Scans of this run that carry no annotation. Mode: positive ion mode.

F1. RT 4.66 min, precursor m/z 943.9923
               m/z relative abundance
          944.0014                100
          459.2104                 50
          251.1247                 50
          223.1356                 49
          306.1004                 48
          475.1987                 43
          386.4692                 41
          475.3417                 41
          230.1052                 40
          507.3199                 40
          344.1592                 39
          381.1298                 39
          162.9905                 38
          131.0467                 37
          147.1039                 37
          273.1448                 37
          691.3390                 37
          314.1734                 37

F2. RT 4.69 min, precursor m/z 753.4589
               m/z relative abundance
          133.0861                100
          243.1477                 92
          177.1110                 70
          155.0963                 61
           97.0663                 59
           89.0585                 57
          124.0770                 56
          448.2514                 56
          325.8586                 53
          199.1239                 50
          453.2148                 50
          436.2657                 49
          702.4012                 49
          102.0687                 48
          233.1397                 48
          251.1561                 47
          503.3256                 47
          221.1355                 46

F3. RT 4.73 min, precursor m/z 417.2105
               m/z relative abundance
          417.2115                100
          175.1066                 70
          227.1264                 68
          211.1282                 62
          396.2060                 55
          195.1021                 48
          399.0959                 48
          229.1394                 46
           97.1055                 45
          199.1472                 45
          109.1008                 43
          339.1288                 43
          397.2332                 43
          337.0890                 42
          217.1011                 41
          335.2229                 41
          121.1000                 40
          210.1198                 39

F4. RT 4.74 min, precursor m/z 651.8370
               m/z relative abundance
          133.0875                100
          102.0677                 89
          124.0801                 89
           89.0586                 85
          265.1675                 67
          221.1394                 50
          243.1480                 47
          146.0943                 41
          177.1132                 38
          199.1255                 36
          155.0989                 29
          365.2747                 28
          168.1092                 27
          177.1450                 27
          271.1737                 27
          210.1166                 26
          648.8719                 25
          458.5458                 25

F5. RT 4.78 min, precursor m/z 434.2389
               m/z relative abundance
          101.0610                100
          133.0983                 97
          227.1205                 92
           81.0301                 90
          245.1716                 90
          221.1415                 88
          173.0755                 83
          183.1024                 83
          121.0410                 79
          344.2993                 79
          185.0797                 77
          398.2466                 74
          233.1155                 73
          235.1156                 73
          341.2335                 73
          391.2320                 73
          138.1170                 71
          310.1447                 68

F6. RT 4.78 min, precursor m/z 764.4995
               m/z relative abundance
          133.0863                100
          365.2818                 62
          177.1102                 54
          199.1604                 38
          306.1977                 37
          762.3112                 34
          203.0678                 34
          469.5300                 33
           90.0604                 33
          265.1506                 32
          164.1036                 30
          344.3067                 30
          540.2834                 29
          639.6596                 29
          190.1250                 28
          344.2255                 28
          211.1727                 27
          343.2893                 27

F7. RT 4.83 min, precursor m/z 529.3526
               m/z relative abundance
          529.3517                100
          124.0795                 40
          511.2499                 37
          304.2633                 36
          209.1582                 34
          264.7469                 33
          396.4714                 29
          177.1065                 29
          179.0765                 29
          371.2094                 28
          107.0898                 27
          133.0867                 27
          316.1321                 27
          371.0141                 27
          495.3405                 27
           87.0468                 26
          250.0925                 26
          190.1196                 25

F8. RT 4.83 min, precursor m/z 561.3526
               m/z relative abundance
          213.1127                100
          287.1351                 82
          536.1650                 80
          166.0913                 75
          102.0667                 73
           80.0542                 72
          221.1386                 72
          533.0165                 72
          394.9687                 71
          127.0788                 70
          163.1479                 70
          526.7427                 70
          115.0542                 69
          286.1725                 69
          323.8380                 69
          525.2849                 69
          157.0883                 67
          199.1240                 67

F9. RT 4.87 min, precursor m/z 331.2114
               m/z relative abundance
          189.1117                100
          313.2050                 54
          125.0966                 49
          149.0566                 44
           97.1008                 30
          107.0836                 23
          313.2613                 20
          197.1176                 17
          268.9522                 17
          154.1273                 16
          190.1155                 16
          295.2161                 16
          280.2409                 16
          147.0460                 15
          125.0231                 15
          121.0606                 15
          150.0820                 15
          253.2872                 15

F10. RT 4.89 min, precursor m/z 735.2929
               m/z relative abundance
          735.2944                100
          173.0755                 16
          480.2649                 15
          232.1270                 14
          168.1060                 14
          219.0769                 14
          177.0551                 13
          102.0687                 12
          391.2438                 12
          460.8518                 11
          716.3314                 11
          255.9105                 10
          587.1036                 10
          283.1872                 10
          497.8804                 10
          185.0769                 10
          221.1355                 10
          365.0987                 10

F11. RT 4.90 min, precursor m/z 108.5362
               m/z relative abundance
           98.5117                100
           95.0091                 45
          108.5326                 45
           96.0077                 37
           98.0126                 12

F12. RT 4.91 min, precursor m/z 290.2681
               m/z relative abundance
          254.2453                100
          271.0231                100
          189.0465                 92
          247.1084                 88
          177.0551                 80
          191.1158                 78
          136.0756                 73
          213.1300                 72
           90.9758                 70
          231.1709                 70
          272.2504                 64
          274.1971                 64
          220.9375                 63
          275.1163                 61
          236.2339                 53
          255.0906                 45
          273.2729                 45
          123.1144                 33

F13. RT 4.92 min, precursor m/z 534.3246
               m/z relative abundance
          247.1834                100
          159.0377                 93
          337.1000                 93
          513.2969                 85
          390.9803                 81
          344.9118                 78
          514.2747                 77
          275.1756                 76
          185.0688                 74
          177.0577                 73
          312.1153                 70
          395.2134                 70
          534.3197                 70
          137.0583                 68
          243.1711                 68
          417.2039                 68
          110.0664                 65
          235.0925                 65

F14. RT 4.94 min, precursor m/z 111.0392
               m/z relative abundance
           88.0220                100
           99.0130                 29
           79.0153                 25
           97.0271                 23
           78.9693                 21
          111.0384                 12

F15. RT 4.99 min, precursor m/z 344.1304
               m/z relative abundance
          344.1302                100
          273.0604                 32
          240.2321                 20
          251.0845                 16
          155.0704                 14
          254.2424                 12
          139.1118                 10
          317.1297                 10
          155.1039                  9
          293.2103                  9
          287.1520                  8
          218.0073                  8
          234.1152                  8
          109.0635                  8
          240.2906                  8
          307.2284                  8
          107.9659                  8
          257.1269                  7

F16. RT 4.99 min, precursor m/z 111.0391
               m/z relative abundance
           88.0214                100
           99.0127                 84
           96.0121                 73
          109.0324                 72
           89.0258                 59
          100.0245                 56
           91.9264                 38
           91.1068                 14

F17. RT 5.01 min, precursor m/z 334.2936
               m/z relative abundance
          279.2268                100
          155.1062                 99
          312.1223                 95
          316.2874                 88
          317.3065                 86
          297.2072                 85
          332.3138                 85
          332.2123                 83
          318.2101                 82
          274.6944                 80
          291.1983                 80
          272.9377                 79
          149.0559                 77
          280.2509                 76
          205.1239                 71
          303.0853                 71
          317.2286                 70
          274.9514                 67

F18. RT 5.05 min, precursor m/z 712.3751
               m/z relative abundance
          217.1096                100
          417.2105                 97
          433.2034                 95
          111.0443                 86
          155.0716                 83
          345.1544                 74
          263.1460                 71
          712.3790                 70
          269.1545                 62
          201.1099                 59
          660.3276                 55
          333.2206                 53
          355.0760                 50
          478.2328                 50
          102.0607                 47
          586.4200                 47
          476.8426                 45
          156.0759                 44

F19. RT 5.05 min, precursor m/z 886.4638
               m/z relative abundance
          155.0667                100
          173.0797                 92
          693.3250                 92
          433.2014                 89
          886.4673                 83
          261.1301                 72
          521.2546                 67
          869.4288                 62
          217.1059                 56
          127.0743                 50
          181.0853                 50
          545.8334                 50
          131.9015                 46
          777.4727                 46
          177.1319                 43
          243.0844                 43
          206.1018                 43
          223.1237                 43

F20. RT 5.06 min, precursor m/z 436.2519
               m/z relative abundance
          413.2181                100
          111.0447                 93
          302.1414                 88
          185.1122                 87
          229.1393                 85
          229.2165                 85
          140.0630                 84
          144.0601                 76
          384.2176                 73
          433.2607                 73
          229.0811                 72
           89.0239                 71
          123.0814                 71
          269.1414                 69
          231.1408                 68
          201.0953                 67
          103.0976                 65
          165.0885                 64

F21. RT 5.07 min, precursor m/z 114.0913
               m/z relative abundance
          114.0909                100
           96.0759                 13

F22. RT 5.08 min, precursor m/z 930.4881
               m/z relative abundance
          930.4843                100
          217.1057                 63
          261.1366                 45
          927.6898                 42
          434.2075                 41
          179.0632                 40
          605.2724                 40
          891.3479                 40
          567.2698                 38
          237.0995                 38
          926.5579                 38
          133.0869                 37
          462.9840                 37
          559.1928                 37
          101.0590                 36
          406.1525                 36
          473.1209                 34
          540.0156                 34

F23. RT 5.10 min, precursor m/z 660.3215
               m/z relative abundance
          173.0767                100
          149.0594                 96
          261.1392                 95
          211.0982                 75
          155.0682                 73
          433.2042                 63
          316.2168                 58
          111.0824                 55
          335.2194                 54
          265.1675                 52
          599.1443                 51
          325.1199                 50
          217.1077                 49
          323.1335                 49
          499.1233                 49
          503.8244                 48
          477.2266                 48
          156.0783                 46

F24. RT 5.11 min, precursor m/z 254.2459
               m/z relative abundance
          227.1295                100
          124.0005                 51
          133.0685                 50
          163.0768                 45
          254.2486                 44
          194.9966                 43
          177.1636                 40
          228.1433                 40
          102.0888                 36
          135.1150                 36
          236.2339                 31
          227.2673                 12
          157.9466                  5

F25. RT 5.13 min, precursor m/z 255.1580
               m/z relative abundance
          239.1477                100
          179.1004                 61
          236.0903                 53
           99.0803                 51
          151.1115                 49
          135.1172                 46
          154.1002                 37
          125.0298                 32
          149.0730                 29
          239.2008                 29
          197.1372                 12

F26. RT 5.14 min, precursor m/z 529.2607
               m/z relative abundance
          529.2605                100
          169.1333                 16
          510.3059                 16
          212.0632                 16
          173.1329                 15
          191.9796                 14
          259.1132                 14
          273.1117                 14
          444.3539                 14
          174.1598                 13
          391.2593                 13
          473.3670                 13
          341.7034                 13
          185.0768                 13
          125.0964                 12
          393.2870                 12
          450.2231                 12
          101.0569                 12

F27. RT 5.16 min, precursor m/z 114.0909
               m/z relative abundance
          114.0931                100
          100.5480                 30
           91.5417                 21

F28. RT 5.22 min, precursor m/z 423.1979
               m/z relative abundance
          423.1965                100
          239.0902                 45
          205.1724                 40
          257.1523                 39
          364.1802                 36
          421.2173                 36
          291.1950                 34
          307.1900                 34
          147.0774                 33
          305.1204                 33
          109.1029                 33
          274.1050                 33
          289.1429                 33
          307.0437                 32
          217.0807                 31
          219.1358                 31
          331.1806                 30
          209.0260                 29

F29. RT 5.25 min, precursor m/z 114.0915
               m/z relative abundance
          114.0920                100
           94.0446                 18

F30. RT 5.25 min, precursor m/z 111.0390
               m/z relative abundance
           99.0137                100
           87.0023                 65
           88.0195                 43
          102.0346                 40
           79.0171                 37
          111.0426                 37
           88.0811                 35
           97.0291                 35
          105.9327                 32
           90.0057                 27

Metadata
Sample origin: Homo sapiens
MS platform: maXis
Sample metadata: material: skin swab, Face; treatment: personal products resumed; clinical group: healthy; method: C18 positive ESI, maXis Q-TOF; time: week 8.5
Data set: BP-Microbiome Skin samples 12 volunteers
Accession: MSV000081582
